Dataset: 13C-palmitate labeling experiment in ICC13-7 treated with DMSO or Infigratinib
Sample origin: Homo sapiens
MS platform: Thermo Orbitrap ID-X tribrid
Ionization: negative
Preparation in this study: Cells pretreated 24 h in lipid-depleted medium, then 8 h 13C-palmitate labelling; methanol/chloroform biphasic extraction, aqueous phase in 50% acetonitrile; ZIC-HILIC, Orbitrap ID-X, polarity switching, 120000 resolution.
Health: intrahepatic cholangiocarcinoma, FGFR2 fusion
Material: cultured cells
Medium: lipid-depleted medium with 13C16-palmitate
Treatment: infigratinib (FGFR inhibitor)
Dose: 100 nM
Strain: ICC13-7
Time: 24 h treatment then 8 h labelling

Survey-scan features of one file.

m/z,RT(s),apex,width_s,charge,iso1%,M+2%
301.983,706,1.4e5,34,-,-,-
246.982,706,1.4e5,34,-,-,-
78.959,706,8.8e4,15,-,-,-
460.992,706,8.6e4,34,-,-,-
464.986,706,8.5e4,39,-,-,-
406.129,706,8.5e4,20,-,-,-
172.036,707,1.0e5,10,-,-,-
89.970,711,6.6e5,34,-,-,-
193.979,711,6.6e5,39,-,-,-
125.946,711,3.7e5,16,-,-,-
135.030,711,2.9e5,9,1,15,3
108.920,711,2.2e5,41,-,-,-
106.923,711,2.0e5,16,-,-,-
127.943,711,1.4e5,21,-,-,-
303.980,711,1.4e5,39,-,-,-
144.870,711,1.3e5,6,-,-,-
199.970,711,8.9e4,34,-,-,-
146.867,712,1.5e5,18,-,-,-
130.062,712,1.1e5,9,-,-,-
74.940,716,4.0e5,23,-,-,-
123.949,716,3.9e5,10,-,-,-
166.039,716,3.8e5,14,1,4,37
197.973,716,3.6e5,39,-,-,-
328.484,716,1.2e5,19,-,-,-
356.983,716,8.9e4,34,-,-,-
354.986,716,8.3e4,34,-,-,-
140.976,717,1.6e6,19,-,-,-
130.062,717,8.6e5,10,1,3,-
164.012,717,6.3e5,10,-,-,-
117.019,717,2.8e5,14,1,9,9
112.986,717,2.6e5,14,-,-,-
162.842,717,1.2e5,10,-,-,-
144.870,717,1.1e5,13,-,-,-
164.839,717,1.0e5,10,-,-,-
87.973,720,9.9e5,39,-,-,-
88.040,720,7.3e5,28,-,-,-
166.039,720,4.4e5,9,1,3,32
125.946,720,3.5e5,14,-,-,-
118.051,720,3.4e5,9,1,5,-
123.949,720,3.1e5,8,-,-,-
106.923,720,2.3e5,14,-,-,-
108.920,720,2.0e5,14,-,-,-
166.009,720,1.9e5,14,-,-,-
166.028,720,1.1e5,14,-,-,-
124.005,720,9.4e4,17,-,-,-
100.040,720,9.4e4,14,-,-,-
118.051,721,7.1e5,9,1,2,-
144.030,721,4.4e5,9,1,4,-
195.051,721,3.1e5,9,-,-,-
131.045,721,9.1e4,18,-,-,-
99.926,725,1.5e5,18,-,-,-
135.895,725,1.2e5,10,-,-,-
125.007,726,4.5e5,5,-,-,-
124.009,726,2.0e5,5,-,-,-
165.040,726,1.8e5,13,-,-,-
181.966,726,1.5e5,9,-,-,-
119.976,729,8.7e5,5,1,2,4
135.895,729,2.7e5,13,1,6,36
125.004,729,2.1e5,9,-,-,-
130.051,729,1.7e5,9,-,-,-
132.900,729,1.3e5,14,-,-,-
175.043,729,1.3e5,8,-,-,-
167.997,729,1.0e5,9,-,-,-
153.869,729,8.9e4,5,-,-,-
119.976,730,3.9e5,9,1,6,9
125.011,730,3.8e5,13,-,-,-
108.012,734,1.3e6,9,1,2,4
89.024,734,1.1e6,56,1,3,-
94.981,734,6.0e5,14,-,-,-
130.051,734,3.1e5,9,-,-,-
171.006,734,2.4e5,13,-,-,-
318.096,734,2.2e5,14,-,-,-
82.954,734,1.6e5,18,-,-,-
127.051,734,1.5e5,5,-,-,-
130.087,734,9.4e4,23,-,-,-
114.056,734,9.1e4,33,1,5,-
664.117,734,8.3e4,14,-,-,-
121.030,734,8.1e4,9,-,-,-
134.895,735,6.0e5,19,1,2,93
128.035,735,1.8e5,9,-,-,-
146.065,739,9.3e5,6,1,11,5
175.043,739,5.3e5,10,1,7,1
119.976,739,4.8e5,9,1,5,7
76.970,739,4.0e5,19,-,-,-
130.051,739,2.6e5,10,1,5,-
116.929,739,1.9e5,15,-,-,-
168.043,739,1.6e5,6,-,-,-
173.046,739,1.4e5,6,1,8,-
134.896,739,8.9e4,9,-,-,-
276.064,739,8.7e4,14,-,-,-
100.986,739,8.2e4,15,-,-,-
128.035,740,8.0e5,14,-,-,-
146.065,740,4.3e5,15,-,-,-
108.012,740,4.2e5,9,-,-,-
175.043,740,2.1e5,19,1,17,3
212.075,743,6.3e5,19,-,-,-
131.046,743,5.8e5,6,1,9,-
167.044,743,4.2e5,9,1,5,-
152.073,743,2.9e5,10,-,-,-
146.059,743,1.2e5,9,1,8,-
